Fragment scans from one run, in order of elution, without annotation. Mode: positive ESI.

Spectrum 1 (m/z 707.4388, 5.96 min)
116.076 (11), 185.032 (13), 268.178 (12), 412.209 (13), 431.791 (12), 571.669 (11), 580.285 (13), 591.408 (11), 688.452 (100), 689.449 (37), 689.559 (16), 689.924 (11), 690.492 (17), 692.406 (12)

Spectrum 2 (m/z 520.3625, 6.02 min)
129.053 (8), 220.936 (8), 228.105 (7), 236.152 (10), 290.157 (8), 314.966 (11), 339.009 (7), 341.248 (8), 383.214 (8), 401.951 (7), 416.273 (7), 439.251 (7), 502.333 (8), 520.366 (100)

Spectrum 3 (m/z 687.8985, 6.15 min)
234.126 (2), 328.166 (2), 478.318 (7), 496.291 (3), 523.287 (3), 546.259 (3), 558.339 (3), 574.978 (3), 575.368 (100), 576.368 (26), 577.380 (5), 645.274 (2), 679.372 (2), 687.895 (3)

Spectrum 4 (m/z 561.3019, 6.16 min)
177.125 (7), 217.014 (7), 218.915 (7), 279.208 (7), 311.051 (7), 318.139 (8), 427.156 (7), 432.214 (7), 484.919 (8), 486.809 (9), 544.800 (8), 558.377 (10), 559.374 (8), 561.301 (100)

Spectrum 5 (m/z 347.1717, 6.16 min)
140.990 (29), 156.033 (100), 190.981 (31), 228.055 (64), 229.055 (30), 231.072 (31), 234.037 (30), 245.089 (31), 266.144 (32), 289.153 (52), 290.152 (29), 293.054 (54), 311.061 (46), 347.172 (58)

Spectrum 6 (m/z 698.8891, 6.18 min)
123.116 (27), 165.127 (39), 179.146 (27), 211.163 (27), 295.243 (40), 313.253 (73), 358.207 (28), 423.356 (31), 441.368 (54), 500.294 (30), 597.352 (100), 599.352 (26), 657.796 (30), 698.888 (45)

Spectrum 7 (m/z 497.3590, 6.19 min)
98.982 (7), 127.004 (7), 168.074 (8), 184.074 (12), 264.984 (7), 313.269 (7), 346.896 (7), 373.163 (7), 391.273 (9), 408.285 (7), 409.278 (9), 455.227 (6), 495.283 (6), 497.359 (100)

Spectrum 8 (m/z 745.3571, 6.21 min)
185.127 (20), 223.151 (16), 262.150 (16), 278.891 (19), 290.160 (18), 302.122 (20), 369.897 (18), 415.042 (15), 427.180 (16), 443.129 (15), 480.216 (16), 531.098 (15), 709.885 (17), 745.357 (100)

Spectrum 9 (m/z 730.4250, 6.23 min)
213.120 (12), 216.923 (12), 226.953 (13), 268.175 (12), 361.703 (11), 384.231 (12), 509.284 (21), 519.886 (14), 625.385 (13), 640.148 (12), 700.896 (12), 722.436 (100), 723.440 (55), 724.456 (15)

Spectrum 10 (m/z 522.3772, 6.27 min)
144.101 (12), 147.999 (8), 148.988 (9), 173.132 (12), 177.069 (10), 184.070 (22), 236.153 (14), 299.892 (8), 340.186 (8), 417.296 (15), 422.299 (8), 455.685 (9), 507.325 (8), 522.378 (100)

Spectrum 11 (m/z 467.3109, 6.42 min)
119.089 (6), 150.064 (6), 168.086 (7), 220.023 (6), 262.910 (6), 287.181 (7), 330.894 (7), 377.245 (6), 381.299 (9), 407.315 (6), 421.249 (7), 449.302 (13), 465.277 (6), 467.314 (100)

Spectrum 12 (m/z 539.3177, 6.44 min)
131.082 (10), 144.088 (12), 164.928 (10), 171.121 (11), 175.151 (11), 213.160 (12), 223.008 (12), 269.229 (19), 369.944 (11), 405.153 (11), 466.174 (10), 471.181 (11), 537.329 (26), 539.317 (100)

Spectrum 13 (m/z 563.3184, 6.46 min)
107.966 (14), 158.956 (10), 203.049 (11), 259.082 (12), 283.108 (12), 288.919 (10), 311.204 (11), 331.252 (11), 357.148 (11), 408.251 (12), 432.237 (10), 534.249 (12), 561.329 (16), 563.319 (100)

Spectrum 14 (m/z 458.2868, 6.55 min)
95.083 (5), 99.085 (5), 109.098 (4), 223.163 (5), 224.166 (6), 311.221 (7), 312.223 (10), 398.265 (100), 398.338 (4), 399.270 (46), 400.271 (6), 401.271 (5), 439.360 (7), 458.288 (22)

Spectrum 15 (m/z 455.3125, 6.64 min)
99.048 (15), 141.068 (13), 167.041 (14), 167.059 (11), 185.098 (11), 199.988 (18), 201.960 (18), 226.913 (13), 237.190 (11), 389.210 (13), 393.347 (14), 398.272 (12), 414.282 (15), 455.314 (100)

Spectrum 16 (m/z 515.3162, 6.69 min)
107.053 (12), 194.099 (12), 246.166 (13), 262.255 (13), 268.906 (13), 343.230 (12), 363.190 (12), 367.111 (15), 445.788 (13), 453.297 (17), 454.306 (20), 497.406 (14), 513.323 (27), 515.319 (100)

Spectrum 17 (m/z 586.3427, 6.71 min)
142.942 (82), 220.954 (72), 226.947 (79), 330.167 (79), 337.930 (75), 343.156 (72), 372.165 (82), 379.193 (86), 380.885 (78), 426.413 (78), 489.365 (78), 515.332 (85), 550.333 (83), 550.385 (100)

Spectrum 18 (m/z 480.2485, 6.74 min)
135.082 (85), 148.120 (69), 225.079 (71), 251.170 (59), 308.245 (66), 327.294 (75), 401.280 (57), 407.198 (60), 409.124 (69), 439.342 (90), 448.218 (64), 463.330 (66), 477.305 (59), 480.247 (100)

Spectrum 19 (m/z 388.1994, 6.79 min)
107.966 (17), 109.096 (16), 183.121 (15), 204.038 (15), 215.141 (15), 217.002 (18), 239.144 (19), 256.134 (16), 261.159 (14), 324.312 (16), 325.328 (25), 367.205 (19), 386.291 (14), 388.204 (100)

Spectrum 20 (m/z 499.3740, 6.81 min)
200.979 (4), 209.190 (4), 288.100 (4), 364.217 (4), 392.164 (3), 397.221 (4), 419.181 (4), 473.193 (3), 479.299 (4), 496.358 (4), 496.837 (3), 497.362 (57), 497.427 (4), 499.375 (100)

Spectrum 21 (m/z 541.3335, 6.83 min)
99.046 (7), 139.019 (11), 245.039 (6), 308.259 (6), 328.127 (8), 341.295 (6), 373.117 (6), 374.876 (6), 404.492 (7), 480.350 (7), 481.419 (6), 484.340 (7), 538.838 (7), 541.336 (100)

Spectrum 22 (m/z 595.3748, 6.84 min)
90.978 (16), 169.991 (23), 324.892 (16), 403.153 (17), 413.265 (19), 429.124 (21), 459.197 (17), 467.336 (29), 557.137 (17), 564.167 (17), 592.363 (20), 593.318 (35), 593.354 (20), 595.381 (100)

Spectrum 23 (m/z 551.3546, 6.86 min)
134.103 (15), 203.167 (16), 227.979 (14), 236.158 (15), 253.146 (14), 278.952 (14), 282.911 (14), 293.196 (14), 343.251 (13), 351.187 (15), 520.277 (13), 548.332 (14), 549.342 (35), 551.352 (100)

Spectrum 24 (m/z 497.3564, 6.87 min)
101.020 (9), 123.039 (11), 153.125 (11), 173.077 (9), 195.978 (10), 220.939 (10), 226.961 (8), 236.143 (10), 321.053 (10), 339.911 (8), 415.328 (9), 431.197 (9), 495.346 (100), 497.358 (75)

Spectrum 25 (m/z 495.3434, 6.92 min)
128.077 (21), 166.096 (21), 168.076 (20), 188.921 (19), 321.288 (19), 335.140 (25), 348.262 (23), 350.211 (25), 350.282 (20), 383.102 (24), 405.260 (28), 433.328 (20), 492.385 (23), 495.345 (100)

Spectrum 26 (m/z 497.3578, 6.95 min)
151.115 (8), 225.074 (9), 226.947 (8), 231.052 (9), 273.192 (8), 277.144 (8), 284.219 (10), 324.346 (8), 391.287 (9), 455.156 (9), 455.324 (10), 495.345 (14), 495.393 (9), 497.363 (100)

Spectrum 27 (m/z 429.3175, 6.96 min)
131.081 (12), 136.925 (13), 159.112 (12), 175.144 (13), 176.115 (15), 226.952 (19), 232.928 (13), 240.188 (13), 257.158 (13), 301.229 (14), 327.195 (12), 427.242 (15), 427.274 (12), 429.318 (100)

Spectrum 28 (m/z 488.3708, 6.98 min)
96.054 (19), 140.063 (17), 153.090 (15), 173.082 (17), 191.075 (20), 195.001 (15), 200.954 (14), 300.910 (14), 312.129 (18), 315.995 (17), 453.302 (19), 486.309 (21), 486.367 (18), 488.370 (100)

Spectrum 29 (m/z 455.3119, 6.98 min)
107.048 (20), 195.062 (20), 241.198 (18), 247.147 (20), 260.183 (17), 339.281 (17), 391.223 (23), 397.205 (17), 407.183 (16), 433.200 (16), 437.303 (100), 438.311 (35), 453.281 (16), 455.312 (32)

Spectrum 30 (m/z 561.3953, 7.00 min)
134.998 (21), 158.974 (17), 173.098 (14), 220.937 (14), 257.084 (20), 291.165 (14), 301.103 (14), 308.892 (14), 316.196 (17), 401.161 (16), 431.184 (14), 483.302 (18), 498.999 (15), 561.398 (100)

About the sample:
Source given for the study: Scleractinia
Acquired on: maXis
Preparation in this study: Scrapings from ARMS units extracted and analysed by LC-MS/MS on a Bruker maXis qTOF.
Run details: method: maXis qTOF LC-MS; material: ARMS unit scrapings; setting: coral reef with pH gradient, Papua New Guinea
Dataset: Papua New Guinea pH gradient ARMS
Repository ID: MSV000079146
